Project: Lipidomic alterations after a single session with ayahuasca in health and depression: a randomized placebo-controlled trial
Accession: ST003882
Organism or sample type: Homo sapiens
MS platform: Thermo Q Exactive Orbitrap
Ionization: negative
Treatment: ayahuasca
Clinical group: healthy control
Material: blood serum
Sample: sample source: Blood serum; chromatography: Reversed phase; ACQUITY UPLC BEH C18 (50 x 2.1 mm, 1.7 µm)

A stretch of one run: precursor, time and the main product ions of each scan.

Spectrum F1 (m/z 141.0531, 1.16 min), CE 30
59.014 [100]
60.017 [3]

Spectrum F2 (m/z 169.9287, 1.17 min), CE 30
61.988 [100]
82.954 [74]
84.951 [75]
88.040 [4]
89.025 [4]
125.097 [9]
150.989 [2]
153.092 [2]
167.932 [3]
169.929 [3]

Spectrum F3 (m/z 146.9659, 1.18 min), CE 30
61.988 [100]

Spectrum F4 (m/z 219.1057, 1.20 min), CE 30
59.014 [100]
60.017 [8]
154.947 [11]
156.944 [6]
172.958 [10]
174.992 [34]
175.996 [8]
217.003 [18]

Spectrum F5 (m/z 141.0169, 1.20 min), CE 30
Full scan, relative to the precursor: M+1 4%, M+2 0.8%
59.014 [100]
60.017 [3]

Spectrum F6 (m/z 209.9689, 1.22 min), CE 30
59.014 [6]
61.988 [12]
96.960 [12]
124.991 [100]
125.994 [4]
127.002 [4]
154.947 [3]
167.020 [7]
167.107 [2]
172.958 [4]

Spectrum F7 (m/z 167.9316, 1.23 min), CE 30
61.988 [75]
76.970 [7]
82.954 [100]
84.951 [10]
94.981 [2]
125.097 [5]
149.009 [6]
150.989 [4]
166.051 [2]
167.932 [4]

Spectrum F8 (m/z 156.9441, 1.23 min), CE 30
59.014 [100]
60.017 [4]
74.025 [1]
91.919 [1]
97.066 [1]
100.934 [2]
113.061 [2]
115.921 [2]
154.947 [21]
156.943 [4]

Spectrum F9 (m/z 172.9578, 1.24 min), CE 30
76.970 [3]
154.947 [100]
155.947 [10]
156.943 [2]
171.139 [2]
172.958 [13]

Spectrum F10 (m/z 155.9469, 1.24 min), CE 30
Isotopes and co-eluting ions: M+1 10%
59.014 [100]
60.017 [1]
94.981 [1]
113.060 [1]
113.097 [1]
155.947 [4]

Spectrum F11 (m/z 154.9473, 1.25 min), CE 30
59.014 [100]
60.017 [2]
73.029 [1]
74.025 [1]
94.981 [2]
95.050 [2]
111.081 [1]
113.061 [2]
154.947 [81]

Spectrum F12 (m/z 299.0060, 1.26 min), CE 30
59.014 [100]
61.988 [3]
82.954 [3]
154.947 [3]
174.992 [13]
217.003 [57]
218.006 [3]
239.059 [7]
297.153 [11]
297.243 [12]

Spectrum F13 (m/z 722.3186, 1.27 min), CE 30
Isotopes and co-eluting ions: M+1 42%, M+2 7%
59.014 [6]
61.988 [100]
227.108 [6]
228.112 [4]
512.254 [2]
586.292 [3]
587.294 [2]

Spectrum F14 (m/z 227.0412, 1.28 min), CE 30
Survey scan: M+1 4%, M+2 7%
59.014 [100]
60.017 [3]
167.020 [3]

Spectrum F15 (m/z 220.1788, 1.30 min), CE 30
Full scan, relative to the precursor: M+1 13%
59.014 [16]
123.902 [4]
154.947 [5]
172.958 [8]
178.985 [3]
220.179 [100]

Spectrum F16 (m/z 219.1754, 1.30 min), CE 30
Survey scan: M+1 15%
59.014 [7]
60.017 [1]
61.988 [1]
154.947 [1]
172.957 [1]
174.993 [3]
175.996 [1]
217.002 [2]
219.175 [100]

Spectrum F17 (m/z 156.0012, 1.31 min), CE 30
59.014 [100]
60.017 [1]

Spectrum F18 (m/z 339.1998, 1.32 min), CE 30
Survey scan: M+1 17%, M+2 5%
59.014 [3]
61.988 [6]
96.960 [11]
172.957 [3]
183.011 [8]
194.940 [3]
255.906 [5]
256.904 [5]
337.205 [23]
339.200 [100]

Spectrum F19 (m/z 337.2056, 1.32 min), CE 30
61.988 [12]
84.951 [15]
96.960 [23]
154.947 [14]
172.958 [39]
176.929 [15]
194.940 [31]
254.907 [53]
276.943 [11]
337.206 [100]

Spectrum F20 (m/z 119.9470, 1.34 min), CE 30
59.014 [10]
61.988 [100]
93.035 [5]
118.041 [1]
119.947 [3]

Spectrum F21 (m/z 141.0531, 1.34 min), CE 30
59.014 [100]
60.017 [2]

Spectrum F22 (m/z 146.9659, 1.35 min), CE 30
61.988 [100]
146.966 [1]

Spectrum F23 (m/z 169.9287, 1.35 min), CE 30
61.988 [100]
82.954 [72]
84.951 [74]
89.024 [3]
125.097 [9]
127.113 [2]
150.988 [2]
153.092 [2]
167.931 [2]
169.928 [3]

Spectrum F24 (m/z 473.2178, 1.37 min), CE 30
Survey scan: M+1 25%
59.014 [100]
60.017 [2]
61.988 [5]
82.954 [1]
314.875 [1]
374.843 [1]
378.864 [1]
392.850 [8]

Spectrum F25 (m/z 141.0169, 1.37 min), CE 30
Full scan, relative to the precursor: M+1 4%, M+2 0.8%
59.014 [100]
60.017 [3]

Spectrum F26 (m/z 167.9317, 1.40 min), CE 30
61.988 [76]
76.970 [7]
82.954 [100]
84.951 [10]
94.981 [3]
125.097 [6]
149.009 [7]
150.988 [3]
166.050 [2]
167.932 [3]

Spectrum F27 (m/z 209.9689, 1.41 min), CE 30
59.014 [6]
61.988 [11]
96.960 [11]
124.991 [100]
125.995 [3]
126.987 [2]
127.001 [5]
154.947 [4]
167.021 [5]
172.958 [4]

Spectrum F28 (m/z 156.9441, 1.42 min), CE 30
59.014 [100]
60.017 [2]
115.921 [1]
154.947 [9]
156.943 [2]

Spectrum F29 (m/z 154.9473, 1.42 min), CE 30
59.014 [100]
60.017 [2]
76.970 [1]
94.981 [2]
113.061 [2]
154.947 [68]

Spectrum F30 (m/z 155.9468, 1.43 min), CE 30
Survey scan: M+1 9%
59.014 [100]
155.946 [3]

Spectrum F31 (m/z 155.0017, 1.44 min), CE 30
59.014 [100]
60.017 [2]
94.981 [1]
113.061 [1]

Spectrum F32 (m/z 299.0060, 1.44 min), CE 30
59.014 [100]
154.948 [3]
174.992 [14]
200.946 [3]
217.003 [51]
218.008 [3]
232.924 [5]
239.059 [6]
297.153 [8]
297.243 [8]

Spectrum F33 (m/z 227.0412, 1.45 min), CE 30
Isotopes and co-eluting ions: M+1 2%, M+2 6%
59.014 [100]
60.017 [2]
167.020 [3]

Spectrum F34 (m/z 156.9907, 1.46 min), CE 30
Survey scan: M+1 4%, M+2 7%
59.014 [100]
60.017 [3]
154.947 [10]

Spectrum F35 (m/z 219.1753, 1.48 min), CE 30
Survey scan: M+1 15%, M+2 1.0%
59.014 [10]
60.017 [1]
61.988 [1]
112.985 [1]
154.947 [1]
172.958 [2]
174.992 [3]
175.996 [1]
217.003 [2]
219.175 [100]

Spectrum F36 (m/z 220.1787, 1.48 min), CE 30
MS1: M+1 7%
59.014 [23]
61.988 [2]
123.902 [5]
154.947 [7]
172.958 [6]
178.986 [3]
220.179 [100]

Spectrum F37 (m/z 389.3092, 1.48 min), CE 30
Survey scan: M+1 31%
59.014 [100]
60.017 [2]
61.988 [10]
87.008 [2]
141.017 [8]
232.924 [4]
274.881 [5]
292.891 [2]
299.025 [6]
330.894 [3]

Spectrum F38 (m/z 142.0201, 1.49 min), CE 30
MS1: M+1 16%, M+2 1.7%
59.014 [100]
60.017 [3]

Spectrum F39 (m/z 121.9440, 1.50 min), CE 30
61.988 [100]
93.035 [6]
94.030 [2]
94.981 [1]
95.014 [1]
121.944 [2]

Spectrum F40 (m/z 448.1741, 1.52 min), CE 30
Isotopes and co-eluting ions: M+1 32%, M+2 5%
59.014 [4]
61.988 [100]
299.025 [2]
412.823 [3]

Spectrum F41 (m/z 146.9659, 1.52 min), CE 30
61.988 [100]
146.966 [1]

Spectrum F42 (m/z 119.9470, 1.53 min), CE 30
59.014 [11]
61.988 [100]
93.035 [4]
118.041 [1]
119.947 [3]

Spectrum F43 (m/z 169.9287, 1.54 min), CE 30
61.988 [100]
82.954 [75]
84.951 [71]
89.024 [2]
125.097 [8]
127.113 [2]
150.989 [3]
153.092 [2]
167.932 [2]
169.929 [3]

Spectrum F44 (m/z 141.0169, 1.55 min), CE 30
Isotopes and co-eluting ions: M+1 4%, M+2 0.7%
59.014 [100]
60.017 [3]

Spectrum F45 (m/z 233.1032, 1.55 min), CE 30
149.009 [11]
154.947 [33]
155.947 [4]
172.958 [32]
173.957 [4]
214.914 [100]
215.913 [17]
216.911 [8]
217.072 [18]
233.103 [31]

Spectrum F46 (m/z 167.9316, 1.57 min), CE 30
61.988 [72]
76.970 [6]
82.954 [100]
84.951 [9]
94.981 [2]
125.097 [5]
149.009 [6]
150.989 [4]
166.051 [2]
167.932 [4]

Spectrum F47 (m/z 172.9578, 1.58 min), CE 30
76.970 [3]
154.947 [100]
155.947 [11]
156.943 [2]
171.139 [2]
172.958 [14]

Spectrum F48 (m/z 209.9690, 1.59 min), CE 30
59.014 [6]
61.988 [12]
91.917 [2]
96.960 [13]
124.991 [100]
125.994 [3]
127.001 [5]
154.947 [4]
167.020 [5]
172.958 [5]

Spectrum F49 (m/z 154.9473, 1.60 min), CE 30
59.014 [100]
60.017 [2]
73.030 [2]
94.981 [1]
95.050 [1]
113.061 [2]
154.947 [75]

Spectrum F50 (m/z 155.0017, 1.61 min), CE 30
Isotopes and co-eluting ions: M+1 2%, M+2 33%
59.014 [100]
60.017 [2]
94.981 [2]
96.960 [1]

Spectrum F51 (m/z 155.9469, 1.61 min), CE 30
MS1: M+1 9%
59.014 [100]
60.017 [1]
155.947 [3]

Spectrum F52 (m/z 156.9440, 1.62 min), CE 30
59.014 [100]
60.017 [3]
115.921 [2]
154.947 [13]
156.944 [2]

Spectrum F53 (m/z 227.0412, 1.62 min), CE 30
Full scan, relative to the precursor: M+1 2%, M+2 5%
59.014 [100]
60.017 [2]
167.020 [4]
225.186 [3]

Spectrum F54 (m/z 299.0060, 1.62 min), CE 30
59.014 [100]
61.988 [3]
82.954 [3]
174.992 [14]
217.003 [56]
218.006 [4]
232.925 [5]
239.060 [5]
297.153 [10]
297.244 [11]

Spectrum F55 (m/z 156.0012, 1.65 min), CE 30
59.014 [100]
60.017 [1]
113.061 [1]

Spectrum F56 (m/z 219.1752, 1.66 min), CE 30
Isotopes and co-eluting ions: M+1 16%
59.014 [8]
60.017 [1]
61.988 [1]
154.947 [1]
172.958 [2]
174.992 [3]
175.996 [1]
178.985 [1]
217.003 [1]
219.175 [100]

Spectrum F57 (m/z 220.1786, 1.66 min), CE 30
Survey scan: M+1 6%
59.014 [24]
61.988 [4]
123.902 [4]
154.947 [4]
172.958 [8]
178.985 [3]
220.179 [100]

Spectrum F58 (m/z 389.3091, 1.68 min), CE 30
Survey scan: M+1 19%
59.014 [100]
61.988 [11]
141.017 [5]
232.926 [3]
274.882 [3]
282.995 [3]
288.883 [3]
299.027 [5]
330.892 [3]
354.823 [3]

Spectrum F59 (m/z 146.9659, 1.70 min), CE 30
61.988 [100]

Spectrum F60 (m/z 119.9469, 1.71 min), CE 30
59.014 [9]
61.988 [100]
93.035 [5]
118.041 [1]
119.947 [3]
